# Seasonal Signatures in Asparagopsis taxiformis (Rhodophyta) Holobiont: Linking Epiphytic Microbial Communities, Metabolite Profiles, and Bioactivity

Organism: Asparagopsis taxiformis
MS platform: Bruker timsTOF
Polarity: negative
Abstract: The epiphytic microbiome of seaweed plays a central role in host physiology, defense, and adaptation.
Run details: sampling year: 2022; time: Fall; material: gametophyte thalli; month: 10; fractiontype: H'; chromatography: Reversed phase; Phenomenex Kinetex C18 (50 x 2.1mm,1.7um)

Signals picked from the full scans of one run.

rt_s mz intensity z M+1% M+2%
33 298.9419 4.5e3 - - -
33 284.8948 4.2e3 - - -
35 201.0259 2.7e5 1 17 14
35 359.0156 4.3e4 1 24 17
35 236.9088 4.2e4 - - -
35 238.9066 4.1e4 - - -
35 374.9930 3.3e4 1 12 -
35 343.0382 1.7e4 1 35 31
35 380.9184 9.6e3 - - -
35 378.9207 8.8e3 - - -
35 219.9782 8.5e3 - - -
35 194.8974 8.5e3 - - -
35 196.8956 8.4e3 - - -
35 345.0000 8.3e3 1 25 -
35 222.8925 6.1e3 - - -
35 256.9960 5.8e3 - - -
35 394.8980 5.7e3 - - -
35 224.8908 5.4e3 - - -
35 301.0271 5.2e3 1 33 -
35 396.8961 5.2e3 - - -
35 338.9078 5.1e3 - - -
35 336.9095 4.4e3 - - -
37 217.0035 4.3e5 1 6 2
37 228.8137 7.3e4 - - -
37 230.8115 6.8e4 - - -
37 202.9880 3.8e4 - - -
37 187.0102 2.1e4 1 20 25
37 159.0152 1.7e4 1 18 17
37 173.0135 1.6e4 - - -
37 157.0359 1.3e4 1 17 -
37 317.0051 1.1e4 1 26 -
39 174.9927 6.5e4 1 5 -
39 220.9965 1.0e4 - - -
39 143.0203 9.8e3 1 16 16
39 332.9825 9.2e3 - - -
39 132.9822 8.9e3 - - -
39 342.6755 6.0e3 - - -
39 360.9775 6.0e3 - - -
39 160.9771 5.5e3 - - -
39 344.6741 4.3e3 - - -
40 276.7998 1.6e5 - - -
45 390.6626 5.4e3 - - -
46 388.6637 4.3e3 - - -
53 438.6500 2.5e4 - - -
54 440.6455 9.0e3 - - -
54 254.8177 4.1e3 - - -
55 436.6495 1.2e4 - - -
55 271.8445 5.9e3 - - -
63 188.9056 1.4e4 - - -
114 563.5545 5.5e3 - - -
149 446.6409 4.2e3 - - -
161 444.6438 7.8e3 - - -
168 226.8307 1.0e4 - - -
192 426.6942 4.3e3 - - -
196 312.8236 2.8e4 - - -
198 380.7146 1.7e5 - - -
216 244.9322 4.2e3 - - -
232 358.7391 1.7e4 - - -
232 356.7409 5.9e3 - - -
234 360.7368 1.6e4 - - -
236 362.7349 5.4e3 - - -
239 328.8801 4.3e3 - - -
254 222.9152 5.8e3 - - -
271 508.5892 9.5e3 - - -
271 510.5876 8.6e3 - - -
271 512.5854 5.1e3 - - -
271 506.5913 5.0e3 - - -
275 246.9261 4.1e3 - - -
278 182.8252 4.5e3 - - -
283 426.7513 2.3e4 1 7 53
283 424.7533 1.3e4 - - -
283 321.9725 4.2e3 - - -
285 248.9235 4.2e3 - - -
286 294.9094 1.0e4 - - -
286 242.1768 6.2e3 - - -
286 452.7483 4.4e3 - - -
287 454.7465 7.5e3 - - -
300 430.8292 2.4e4 1 12 -
310 209.0856 7.6e3 - - -
311 412.7261 3.3e4 1 7 109
311 416.7218 1.8e4 - - -
311 410.7281 1.0e4 - - -
311 252.7520 8.5e3 - - -
311 250.7540 7.2e3 - - -
316 239.0781 1.8e4 - - -
317 502.5789 7.6e4 1 6 98
317 500.5808 3.9e4 1 7 -
317 506.5747 3.3e4 1 7 21
317 458.6735 8.4e3 - - -
317 498.5831 7.6e3 - - -
317 456.6758 6.2e3 - - -
317 460.6715 5.4e3 - - -
325 440.1826 5.7e3 - - -
326 418.2004 6.1e4 1 27 4
327 157.1236 1.5e4 - - -
329 293.1765 1.1e5 1 17 -
329 236.1060 3.6e4 1 14 -
329 221.1550 2.3e4 1 14 -
329 315.1584 5.1e3 - - -
329 220.1474 4.5e3 - - -
334 221.0858 1.0e4 1 11 -
343 188.9396 1.4e4 - - -
344 334.8969 4.6e3 - - -
344 195.1395 4.1e3 - - -
346 540.5810 4.3e3 - - -
350 525.0173 9.5e3 1 22 -
355 122.9677 6.1e3 - - -
356 235.1015 6.0e3 - - -
359 228.9323 7.0e3 - - -
361 335.2233 8.8e3 - - -
363 195.1392 9.0e3 - - -
364 171.1391 9.5e3 - - -
364 206.9504 5.6e3 - - -
366 237.1168 4.8e3 - - -
368 545.7336 4.6e3 - - -
368 543.7358 4.2e3 - - -
372 570.5054 4.5e3 - - -
374 206.1552 6.1e3 - - -
374 574.5015 4.9e3 - - -
374 572.5031 4.9e3 - - -
377 235.1217 1.8e4 1 18 -
377 221.1551 1.3e4 - - -
377 292.1922 5.5e3 - - -
379 116.9286 1.0e4 - - -
380 269.2127 5.5e3 - - -
380 522.5505 4.7e3 - - -
380 524.5488 4.2e3 - - -
388 258.9804 1.6e4 - - -
389 256.9823 1.5e4 - - -
389 371.0504 1.2e4 1 20 98
389 589.0326 6.9e3 - - -
390 277.1846 7.2e3 - - -
390 276.7997 6.5e3 - - -
391 669.3162 7.8e3 1 46 -
395 271.2284 4.5e3 - - -
399 445.1870 5.0e4 1 27 6
399 297.1536 4.4e4 1 21 5
399 145.0509 6.3e3 - - -
399 425.1579 5.1e3 - - -
399 431.1715 5.0e3 - - -
400 265.1483 9.8e4 1 13 5
405 291.1994 8.7e3 - - -
406 295.2281 4.9e3 - - -
407 570.9665 6.5e3 - - -
407 568.9686 6.2e3 - - -
408 269.2128 1.7e4 1 16 -
408 335.2235 6.1e3 - - -
408 321.2080 4.6e3 - - -
408 767.4068 4.6e3 - - -
410 211.1342 1.1e4 - - -
411 323.2235 7.6e3 - - -
411 594.9641 4.8e3 - - -
413 311.1691 1.3e5 1 19 5
413 351.1618 7.6e3 - - -
415 247.1707 3.8e4 1 19 -
415 485.2757 4.6e3 - - -
416 285.2074 5.0e3 - - -
418 309.1745 2.4e4 1 17 -
418 293.2127 1.8e4 1 16 -
418 481.2576 1.3e4 1 23 -
419 297.2439 5.0e4 1 19 -
420 555.2850 6.0e4 1 31 8
420 577.2672 7.5e3 1 29 -
420 305.2158 6.9e3 - - -
422 337.9835 6.4e3 - - -
422 338.9823 5.1e3 - - -
423 199.1706 9.2e4 1 15 -
423 344.8285 1.1e4 - - -
424 353.2010 1.5e4 - - -
424 483.2730 1.4e4 1 27 -
424 419.1072 7.2e3 - - -
424 445.1253 5.7e3 - - -
426 498.9451 8.7e3 - - -
426 496.9471 7.6e3 - - -
427 591.3391 5.8e3 - - -
427 683.3320 4.3e3 - - -
427 271.2288 4.3e3 - - -
428 325.1848 1.3e5 1 20 5
428 470.7252 1.6e4 - - -
428 709.3480 1.1e4 1 35 -
428 365.1759 7.4e3 - - -
429 397.2272 7.7e3 - - -
432 293.1794 4.6e4 1 18 -
432 605.3547 1.6e4 1 37 -
432 441.2536 4.1e3 - - -
433 421.2269 5.8e4 1 24 7
434 435.2758 6.6e3 - - -
434 319.2306 6.2e3 - - -
437 249.1863 1.3e5 1 16 -
437 653.3218 2.1e4 1 34 -
437 335.2234 1.8e4 1 21 -
437 295.2282 1.5e4 1 20 -
437 584.9796 4.3e3 - - -
440 299.2598 7.9e3 - - -
441 485.2827 2.3e4 1 38 -
442 114.9264 2.1e4 - - -
442 372.9437 1.4e4 - - -
442 371.9449 1.3e4 - - -
442 373.9420 1.2e4 - - -
442 630.9597 8.1e3 - - -
442 628.9620 7.4e3 - - -
442 679.3381 5.2e3 - - -
442 632.9561 4.9e3 - - -
442 666.9347 4.8e3 - - -
442 374.9406 4.5e3 - - -
442 370.9464 4.4e3 - - -
442 664.9380 4.4e3 - - -
444 339.2006 8.6e4 1 22 5
444 653.3764 8.4e3 1 33 -
444 713.3972 5.7e3 - - -
444 379.1928 4.5e3 - - -
445 598.9958 1.2e4 - - -
445 225.1864 9.9e3 - - -
445 600.9933 9.5e3 - - -
445 596.9986 6.0e3 - - -
445 331.2287 5.1e3 - - -
445 602.9906 4.5e3 - - -
447 653.3045 4.5e3 - - -
449 337.2061 1.6e4 - - -
449 343.2499 6.4e3 - - -
451 313.2393 1.5e4 1 18 -
451 705.3542 1.1e4 1 40 -
451 337.2391 8.0e3 1 25 -
451 437.2913 7.2e3 1 26 -
451 606.9990 5.6e3 1 21 -
452 213.1864 2.1e4 - - -
452 489.3077 6.8e3 - - -
452 549.3291 5.9e3 - - -
452 351.2552 4.9e3 - - -
453 719.3696 1.1e4 1 37 13
455 569.6230 1.7e4 - - -
457 381.2324 1.1e4 - - -
458 473.2835 2.3e4 1 31 -
458 297.2443 1.5e4 1 20 -
459 275.2022 3.8e4 1 21 -
459 417.2111 5.8e3 1 29 -
459 369.3021 5.4e3 - - -
462 425.2584 5.7e3 - - -
462 321.2442 4.2e3 - - -
463 321.2111 1.1e4 - - -
464 251.2021 1.0e5 1 17 2
465 368.3172 1.1e4 - - -
466 299.2021 5.7e4 1 22 -
466 842.8414 5.0e3 - - -
469 435.2069 4.4e3 2 47 -
470 299.2598 7.1e3 - - -
470 672.9962 6.0e3 - - -
470 674.9938 4.8e3 - - -
472 233.1552 9.0e3 - - -
472 322.9947 8.1e3 - - -
472 333.2443 5.5e3 - - -
473 239.2021 1.4e4 1 18 -
473 439.3069 4.7e3 - - -
474 309.2441 9.0e3 1 27 -
474 394.3335 4.5e3 - - -
477 617.3553 5.2e3 - - -
477 507.3153 4.9e3 - - -
477 327.2907 4.8e3 - - -
479 301.2178 3.9e5 1 22 3
479 551.3443 9.1e4 1 30 6
479 255.2333 6.3e4 1 17 29
481 227.2020 4.3e6 1 15 1
481 491.3232 9.6e4 1 28 5
481 537.3289 2.2e4 1 32 -
481 557.4975 1.2e4 1 43 -
481 513.3050 9.7e3 1 28 -
481 527.2998 7.0e3 - - -
481 309.2055 6.3e3 - - -
481 661.4174 4.2e3 - - -
484 253.2180 2.5e4 1 22 -
486 411.1410 9.7e3 1 21 -
486 433.1225 4.8e3 - - -
487 277.2179 2.0e5 1 19 2
487 335.2236 7.5e3 - - -
488 250.1454 5.4e3 - - -
489 449.2228 1.2e4 2 48 -
489 461.3311 7.1e3 - - -
490 327.2909 6.0e3 - - -
490 577.3598 5.8e3 - - -
490 517.3393 4.8e3 - - -
492 666.0607 6.2e3 1 59 -
493 349.2425 5.9e3 - - -
495 645.3863 7.6e3 1 44 -
495 698.9341 4.3e3 - - -
495 172.9107 4.1e3 - - -
496 571.0220 4.5e3 - - -
496 675.4333 4.4e3 - - -
497 253.2179 1.4e6 1 17 2
497 205.1601 1.7e5 1 16 -
497 583.5133 1.2e4 1 44 -
497 559.4230 5.6e3 1 49 -
498 449.3313 3.6e4 1 26 -
498 635.2280 2.3e4 1 35 -
498 311.2600 5.2e3 - - -
501 613.0118 2.1e4 1 22 91
501 611.0142 1.1e4 - - -
501 456.2304 8.5e3 2 55 -
501 617.0059 8.0e3 - - -
501 493.3578 4.8e3 - - -
504 337.2393 6.1e3 - - -
505 495.3156 1.0e4 1 37 -
505 396.3490 5.2e3 - - -
506 281.2492 1.3e4 1 23 -
506 475.3467 1.0e4 1 29 -
506 229.1603 9.5e3 - - -
507 303.2336 5.1e5 1 21 2
507 259.2435 5.4e3 - - -
510 241.2177 3.5e5 1 16 1
510 463.2893 2.4e4 1 30 -
510 571.5131 6.5e3 - - -
511 126.9051 4.6e5 - - -
511 477.3050 3.9e4 1 32 -
511 415.0914 5.7e3 - - -
514 279.2336 7.8e5 1 19 2
514 448.8914 2.5e4 1 16 -
514 353.3067 2.5e4 1 23 -
514 649.3815 1.8e4 1 35 -
514 609.5293 9.2e3 1 49 -
514 589.3601 8.0e3 - - -
514 635.3659 6.2e3 - - -
517 509.3315 6.7e3 - - -
517 545.3891 4.6e3 - - -
518 271.2286 5.4e3 - - -
521 477.3051 1.5e5 1 32 7
521 329.2496 2.9e4 1 26 -
521 484.3064 8.9e3 - - -
522 465.3050 1.8e5 1 31 -
522 477.3627 2.8e4 1 29 -
522 675.3979 5.9e3 - - -
524 855.4943 1.1e4 1 43 -
525 305.1981 4.6e4 1 23 -
525 679.3925 4.4e3 - - -
526 412.3441 1.2e4 - - -
526 352.3228 1.1e4 - - -
526 549.3840 7.7e3 - - -
528 355.0572 1.1e5 1 16 -
528 267.2336 5.6e4 1 18 -
528 351.2913 1.1e4 - - -
528 467.3202 9.6e3 - - -
528 534.3031 8.4e3 - - -
531 479.3204 4.6e5 1 30 -
531 305.2491 1.1e5 1 22 -
533 701.4126 3.8e4 1 43 -
533 687.3966 1.7e4 1 36 -
533 641.3915 1.4e4 - - -
535 491.3210 4.1e4 1 31 -
535 427.0571 3.6e4 1 22 -
537 785.4525 5.7e4 1 46 17
537 439.1723 1.6e4 1 24 -
537 715.4291 1.5e4 - - -
537 655.4076 4.9e3 - - -
539 255.2335 1.7e7 1 17 2
539 585.5293 1.0e5 1 41 12
539 255.7124 4.9e4 - - -
539 511.4741 4.4e4 - - -
539 549.3839 3.5e4 1 32 -
539 255.7025 2.7e4 - - -
539 590.4468 2.5e4 1 34 -
539 533.4556 1.8e4 - - -
539 255.5519 1.7e4 - - -
539 561.4384 1.5e4 1 49 -
539 743.4596 1.4e4 - - -
539 729.6260 1.3e4 1 60 24
539 443.2426 1.2e4 1 33 -
539 323.2213 1.1e4 - - -
539 255.7734 1.0e4 - - -
539 256.0575 1.0e4 - - -
539 255.9165 9.4e3 - - -
539 255.8446 9.2e3 - - -
539 255.8954 9.0e3 - - -
539 255.9759 9.0e3 - - -
539 337.2372 8.7e3 - - -
539 663.5061 8.3e3 1 57 -
539 256.0280 8.3e3 - - -
539 621.4057 6.3e3 1 53 23
539 886.5025 6.0e3 - - -
539 676.2701 5.7e3 1 31 -
539 345.0729 5.1e3 - - -
540 690.2845 1.4e4 1 34 -
540 465.3415 6.5e3 - - -
540 896.5436 5.2e3 1 49 -
540 293.2487 4.3e3 - - -
542 493.3363 1.4e5 1 33 -
542 761.4521 8.5e3 1 43 -
542 651.4483 7.4e3 - - -
542 658.2780 5.9e3 1 30 -
544 355.3224 1.4e5 1 24 -
544 329.2889 4.7e4 1 25 5
544 811.4683 1.2e4 1 52 19
544 935.4146 6.4e3 1 62 -
544 947.3249 4.6e3 1 55 49
546 505.3937 1.6e4 - - -
546 588.4311 9.8e3 - - -
548 407.2660 6.5e4 1 30 -
548 331.2647 1.8e4 - - -
548 445.2402 5.4e3 - - -
550 787.4676 4.5e4 1 42 15
550 563.3991 4.0e4 1 36 11
550 604.4620 2.7e4 1 43 -
550 357.0725 1.4e4 1 18 -
